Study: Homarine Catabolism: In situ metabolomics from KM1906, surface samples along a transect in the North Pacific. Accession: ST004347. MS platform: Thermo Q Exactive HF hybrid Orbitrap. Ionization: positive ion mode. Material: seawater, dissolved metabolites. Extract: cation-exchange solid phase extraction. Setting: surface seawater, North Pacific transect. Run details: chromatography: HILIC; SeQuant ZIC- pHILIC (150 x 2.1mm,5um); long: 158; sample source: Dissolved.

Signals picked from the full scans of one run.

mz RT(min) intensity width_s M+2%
141.113 9.06 8.2e4 100 -
212.095 9.12 3.9e6 238 -
116.071 9.12 1.2e6 18 -
237.936 9.12 5.4e5 16 -
121.102 9.12 2.8e5 11 -
373.095 9.12 8.2e4 16 -
122.108 9.14 1.1e6 17 -
194.118 9.15 3.2e5 32 -
123.115 9.17 4.6e6 18 -
76.103 9.17 8.2e4 16 -
77.110 9.18 3.2e5 17 -
112.040 9.21 2.5e6 18 -
292.036 9.21 1.4e5 33 -
82.946 9.23 1.5e5 31 -
96.081 9.24 1.6e5 6 -
75.056 9.34 1.8e5 114 -
80.948 9.35 4.0e5 30 -
112.062 9.35 2.9e5 11 -
100.076 9.35 2.2e5 112 -
96.081 9.35 1.7e5 6 -
212.074 9.35 8.7e4 22 -
96.045 9.35 7.9e4 19 -
85.051 9.35 7.9e4 9 -
96.056 9.35 7.6e4 7 -
146.000 9.40 7.6e4 17 -
191.948 9.43 8.2e5 17 -
140.959 9.45 7.8e4 19 -
189.950 9.48 8.7e5 17 -
62.982 9.48 9.2e4 6 -
86.061 9.52 2.6e5 30 -
64.017 9.54 2.4e5 161 -
72.081 9.55 3.0e5 10 -
132.102 9.58 4.0e5 22 -
286.120 9.58 1.8e5 15 -
72.081 9.62 2.9e5 10 -
100.076 9.65 1.9e5 92 -
89.035 9.66 9.3e4 18 -
166.053 9.69 8.6e4 18 -
169.072 9.72 1.4e6 17 -
152.046 9.72 1.2e5 17 -
191.054 9.74 5.1e5 17 5
61.040 9.74 2.3e5 114 -
213.036 9.74 1.1e5 17 -
162.112 9.80 2.4e5 19 -
135.047 9.82 5.1e6 16 5
115.123 9.82 1.6e5 19 -
146.118 9.92 3.1e5 16 -
86.061 9.92 2.4e5 47 -
139.018 9.92 2.2e5 41 -
111.092 9.92 2.2e5 19 -
129.066 9.94 4.4e5 18 -
111.092 10.05 2.2e5 15 -
275.991 10.05 1.5e5 18 -
75.056 10.08 2.0e5 45 -
115.123 10.10 1.5e5 12 -
146.980 10.10 1.1e5 248 -
72.081 10.16 2.8e5 28 -
75.056 10.16 2.2e5 11 -
205.068 10.16 1.3e5 19 -
75.100 10.17 1.6e5 12 -
89.108 10.17 1.2e5 65 -
204.053 10.17 1.1e5 70 -
195.076 10.24 7.1e5 16 -
72.081 10.24 2.5e5 6 -
87.092 10.24 1.3e5 66 -
309.041 10.31 1.6e5 502 -
120.066 10.38 1.5e5 18 -
97.017 10.38 8.1e4 92 -
75.056 10.41 2.2e5 12 -
111.092 10.41 2.0e5 32 -
61.040 10.42 2.1e5 17 -
294.952 10.44 1.0e5 172 -
72.081 10.60 2.4e5 25 -
130.047 10.67 8.3e5 18 5
152.029 10.67 3.4e5 19 -
174.011 10.71 3.4e5 19 -
193.053 10.78 1.1e5 17 -
89.108 10.82 1.2e5 155 -
106.087 10.83 1.1e5 168 -
105.074 10.85 1.1e5 53 -
137.038 10.86 1.6e5 8 -
157.074 10.88 8.1e5 23 -
111.092 10.89 1.8e5 29 -
156.077 10.89 1.3e5 34 -
111.069 10.91 2.4e5 25 -
93.074 10.92 2.5e6 19 -
90.055 10.92 2.2e5 19 -
132.066 10.92 7.9e4 18 -
137.038 10.96 2.1e5 9 -
218.045 10.96 8.0e4 19 -
62.061 10.99 9.0e5 461 -
75.056 10.99 2.3e5 50 -
72.081 11.00 2.8e5 51 -
87.092 11.00 9.7e4 79 -
112.062 11.02 1.5e5 15 -
132.077 11.03 1.5e6 16 -
130.050 11.14 2.1e5 8 -
300.099 11.24 1.1e5 16 -
147.076 11.28 4.8e5 19 -
130.050 11.28 2.9e5 12 -
376.041 11.42 1.1e5 17 -
146.092 11.42 7.5e4 20 -
431.033 11.46 4.5e5 16 -
397.019 11.46 2.7e5 19 -
352.059 11.46 9.9e4 15 -
353.056 11.47 3.0e6 16 -
375.037 11.47 8.6e5 18 -
453.015 11.47 3.6e5 18 -
141.047 11.47 1.5e5 19 -
509.010 11.47 7.5e4 18 -
474.997 11.50 1.2e5 19 -
103.062 11.60 1.3e5 33 -
75.056 11.61 2.4e5 25 -
90.055 11.61 1.2e5 18 -
106.050 11.71 1.5e5 21 -
60.045 11.79 8.7e4 211 -
64.016 11.80 3.7e5 247 -
72.081 11.80 2.2e5 30 -
76.040 11.80 1.5e5 17 -
124.087 11.85 3.3e5 61 -
365.106 11.86 1.4e5 114 -
148.060 11.93 2.9e5 15 -
95.050 11.93 1.4e5 209 -
118.061 11.96 9.2e4 14 -
97.992 11.97 2.3e5 172 -
367.094 11.97 2.2e5 257 -
100.076 11.97 1.8e5 50 -
278.903 11.99 2.3e5 172 -
98.072 11.99 1.4e5 298 -
218.936 11.99 1.2e5 173 -
61.040 12.02 2.2e5 23 -
75.100 12.02 1.6e5 26 -
100.113 12.07 1.7e5 79 -
356.880 12.07 1.4e5 149 -
95.050 12.07 1.3e5 6 -
75.056 12.08 2.5e5 21 -
62.982 12.17 2.8e5 178 -
240.918 12.19 7.6e4 52 -
144.927 12.22 7.5e4 52 -
128.954 12.27 9.6e5 57 -
75.100 12.27 1.6e5 4 -
300.885 12.27 9.0e4 57 -
75.056 12.33 2.5e5 16 -
72.081 12.38 1.9e5 18 -
75.100 12.41 1.7e5 14 -
60.064 12.43 1.7e5 341 -
61.040 12.44 2.3e5 30 -
189.005 12.47 1.9e5 17 -
377.146 12.49 4.8e6 16 3
372.190 12.49 1.9e6 14 -
376.142 12.49 6.5e5 16 -
167.023 12.49 3.2e5 15 -
371.187 12.49 2.5e5 15 -
731.303 12.49 1.8e5 10 -
399.128 12.49 1.8e5 20 -
521.180 12.49 1.8e5 13 -
111.092 12.49 1.8e5 91 -
461.128 12.49 1.4e5 20 -
393.120 12.49 1.4e5 16 -
549.169 12.51 1.1e5 12 -
124.087 12.52 3.1e5 12 -
571.151 12.57 1.0e5 12 -
173.031 12.60 4.3e5 14 6
216.994 12.61 2.9e5 14 -
195.013 12.61 1.4e5 13 -
127.025 12.61 1.3e5 13 -
238.976 12.61 8.6e4 10 -
124.087 12.63 3.0e5 29 -
218.936 12.79 1.1e5 76 -
202.922 12.79 7.6e4 92 -
478.865 12.80 7.6e4 75 -
356.881 12.82 8.3e4 69 -
72.081 12.96 2.7e5 61 -
112.062 12.96 1.9e5 15 -
62.982 12.98 3.0e5 92 -
278.903 12.98 1.8e5 74 -
92.037 12.99 3.5e5 225 -
119.069 12.99 2.2e5 163 -
111.092 12.99 1.9e5 101 -
100.113 12.99 1.1e5 13 -
84.064 13.01 1.2e5 260 -
75.100 13.02 1.7e5 69 -
100.076 13.04 2.2e5 19 -
87.092 13.04 8.9e4 222 -
300.885 13.04 7.7e4 69 -
128.954 13.09 1.1e6 94 -
124.087 13.09 2.8e5 4 -
400.888 13.09 2.6e5 94 -
98.072 13.09 1.6e5 61 -
168.946 13.09 9.2e4 81 -
100.113 13.10 1.1e5 22 -
60.045 13.18 9.4e4 61 -
144.927 13.18 9.3e4 93 -
95.050 13.21 1.6e5 70 -
234.918 13.21 8.0e4 72 -
124.087 13.26 2.9e5 26 -
61.040 13.34 2.6e5 47 -
97.992 13.35 2.1e5 90 -
100.113 13.40 9.9e4 10 -
322.910 13.48 8.6e4 88 -
72.081 13.49 1.7e5 6 -
124.087 13.56 2.7e5 5 -
72.081 13.59 2.0e5 7 -
396.916 13.65 1.7e5 96 -
124.087 13.67 2.8e5 18 -
61.040 13.68 2.5e5 8 -
61.040 13.75 2.7e5 10 -
391.961 13.78 1.1e5 91 -
100.113 13.78 1.1e5 84 -
474.894 13.79 1.1e5 91 -
246.965 13.82 1.7e5 18 -
287.991 13.84 1.2e5 17 -
72.081 13.90 2.6e5 34 -
95.050 13.90 1.8e5 18 -
112.062 13.92 1.4e5 16 -
100.076 13.93 2.1e5 50 -
95.050 14.03 1.8e5 17 -
61.040 14.06 2.6e5 21 -
98.072 14.09 1.6e5 41 -
124.087 14.11 2.6e5 13 -
124.087 14.15 2.4e5 4 -
164.921 14.18 3.8e5 10 -
100.076 14.20 1.9e5 11 -
142.939 14.23 5.8e5 12 -
262.888 14.23 3.8e5 8 -
183.965 14.23 1.4e5 11 -
220.916 14.23 1.1e5 29 -
382.837 14.23 9.8e4 6 -
257.933 14.25 1.5e5 12 -
124.087 14.32 2.7e5 12 -
367.971 14.36 1.1e5 17 -
482.965 14.37 9.9e4 18 -
712.953 14.37 9.2e4 14 33
248.022 14.39 3.3e5 14 -
133.028 14.40 5.9e5 16 -
593.004 14.40 1.6e5 10 21
363.016 14.40 1.2e5 13 -
478.010 14.40 1.2e5 12 -
707.998 14.40 1.1e5 10 26
252.977 14.43 2.2e5 21 -
597.959 14.43 1.2e5 16 -
230.995 14.43 8.5e4 16 -
150.128 14.47 2.4e5 4 -
61.040 14.48 3.1e5 13 -
137.983 14.48 2.5e5 24 -
262.888 14.55 3.5e5 9 -
382.837 14.55 9.6e4 7 -
260.001 14.55 7.7e4 9 -
97.992 14.56 1.5e5 7 -
72.081 14.59 2.3e5 36 -
112.062 14.59 1.4e5 17 -
164.921 14.61 3.6e5 11 -
100.076 14.61 2.2e5 51 -
272.970 14.64 1.3e5 190 -
124.087 14.66 2.8e5 47 -
341.104 14.66 1.4e5 200 -
111.092 14.67 1.8e5 46 -
97.992 14.69 2.2e5 9 -
278.903 14.81 8.3e4 57 -
98.072 14.83 1.6e5 79 -
234.077 14.83 7.8e4 76 -
61.040 14.84 2.9e5 17 -
61.040 14.92 2.8e5 7 -
400.887 15.06 2.4e5 185 -
100.076 15.19 1.9e5 16 -
80.050 15.44 9.1e4 338 -
136.022 15.44 8.3e4 722 -
72.081 15.46 2.3e5 50 -
112.062 15.46 2.1e5 15 -
100.076 15.52 2.3e5 19 -
124.087 15.53 2.3e5 27 -
396.916 15.66 2.0e5 184 -
111.092 15.72 1.7e5 58 -
474.894 15.74 9.7e4 185 -
100.076 15.77 1.9e5 7 -
124.087 15.78 2.2e5 15 -
124.087 16.05 2.2e5 11 -
391.961 16.11 1.7e5 177 -
72.081 16.16 2.8e5 50 -
112.062 16.17 2.8e5 7 -
100.076 16.17 2.6e5 64 -
95.061 16.17 1.1e5 20 -
97.040 16.17 8.9e4 19 -
94.066 16.17 7.4e4 663 -
96.045 16.19 7.7e4 15 -
95.050 16.24 2.6e5 121 -
124.087 16.25 2.5e5 16 -
60.045 16.25 1.4e5 192 -
111.092 16.28 1.6e5 114 -
92.037 16.36 2.6e5 54 -
119.069 16.41 2.5e5 217 -
98.072 16.42 1.7e5 73 -
322.910 16.62 9.8e4 185 -
61.040 16.89 3.7e5 125 -
119.069 16.91 2.4e5 7 -
72.081 16.91 2.1e5 20 -
112.062 16.91 1.8e5 14 -
124.087 16.92 2.1e5 11 -
98.072 16.95 1.6e5 297 -
72.081 17.00 1.9e5 4 -
100.076 17.03 2.2e5 67 -
124.087 17.05 2.0e5 7 -
119.069 17.14 2.3e5 52 -
92.037 17.18 2.2e5 8 -
62.982 17.22 3.2e5 163 -
97.992 17.29 2.6e5 168 -
128.954 17.45 9.4e5 95 -
162.929 17.47 9.0e4 60 -
202.922 17.47 7.4e4 52 -
62.982 17.50 2.7e5 12 -
62.982 17.56 2.7e5 13 -
144.927 17.56 7.6e4 94 -
262.888 17.76 2.0e6 19 -
279.915 17.76 4.1e5 18 -
335.910 17.76 1.4e5 17 -
360.906 17.76 1.2e5 19 -
362.847 17.76 7.9e4 22 -
325.897 17.78 2.2e5 20 -
541.796 17.78 1.2e5 14 -
303.915 17.78 1.1e5 19 -
257.933 17.79 6.4e6 14 2
514.859 17.79 6.6e5 11 -
502.787 17.79 8.7e4 10 -
274.959 17.81 7.9e5 14 -
519.814 17.81 5.4e5 11 -
546.751 17.81 1.6e5 15 -
497.832 17.81 1.2e5 10 -
536.841 17.81 1.1e5 13 -
524.769 17.82 2.4e5 14 -
340.866 17.84 1.2e5 20 -
307.946 17.87 1.0e5 20 -
284.870 17.89 8.1e5 21 -
306.852 17.89 2.3e5 23 -
62.982 17.90 1.7e5 6 -
328.834 17.92 7.4e4 23 -
92.037 18.07 2.3e5 48 -
92.037 18.15 1.9e5 4 -
391.961 18.17 8.3e4 161 -
97.992 18.20 2.6e5 55 -
337.899 18.29 4.7e5 13 -
342.855 18.31 2.0e5 12 -
364.837 18.31 1.7e5 12 -
354.926 18.31 1.3e5 12 -
359.881 18.31 8.9e4 13 -
386.818 18.32 7.7e4 13 -
119.069 18.43 2.6e5 22 -
112.062 18.45 2.7e5 13 -
95.061 18.46 8.8e4 27 -
97.992 18.49 2.5e5 5 -
100.076 18.49 2.4e5 89 -
124.087 18.54 2.1e5 19 -
75.100 18.66 1.3e5 118 -
144.927 18.77 1.1e5 73 -
92.037 18.79 1.9e5 59 -
124.087 18.79 1.7e5 5 -
123.041 18.98 1.6e5 328 -
112.062 19.21 2.0e5 18 -
137.984 19.29 1.1e5 89 -
119.069 19.38 2.4e5 72 -
97.992 19.55 2.9e5 77 -
100.076 19.94 1.8e5 14 -
119.069 19.96 2.4e5 14 -
124.087 20.07 1.7e5 22 -
97.992 20.08 2.9e5 24 -
92.037 20.22 1.6e5 13 -
118.065 20.41 3.2e6 762 -
158.027 20.41 8.7e5 409 -
141.000 20.41 5.3e5 490 -
72.081 20.41 2.7e5 157 -
212.074 20.41 2.3e5 26 -
217.089 20.41 9.9e4 353 -
95.061 20.41 9.8e4 14 -
85.051 20.41 7.4e4 11 -
112.062 20.43 2.7e5 16 -
100.076 20.43 2.5e5 38 -
97.040 20.43 8.1e4 20 -
119.069 20.46 2.7e5 52 -
124.087 20.47 1.7e5 13 -
92.037 20.50 1.5e5 54 -
74.061 20.50 7.7e4 298 -
124.087 20.77 1.7e5 20 -
100.076 20.86 2.1e5 23 -
124.087 21.03 1.7e5 15 -
123.041 21.11 1.7e5 77 -
92.037 21.17 1.5e5 19 -
61.040 21.51 5.1e5 294 -
100.076 21.62 2.0e5 41 -
75.100 21.62 1.2e5 84 -
119.069 21.78 2.2e5 15 -
60.045 21.84 2.4e5 314 -
216.094 21.90 8.9e4 395 -
95.050 21.95 5.0e5 255 -
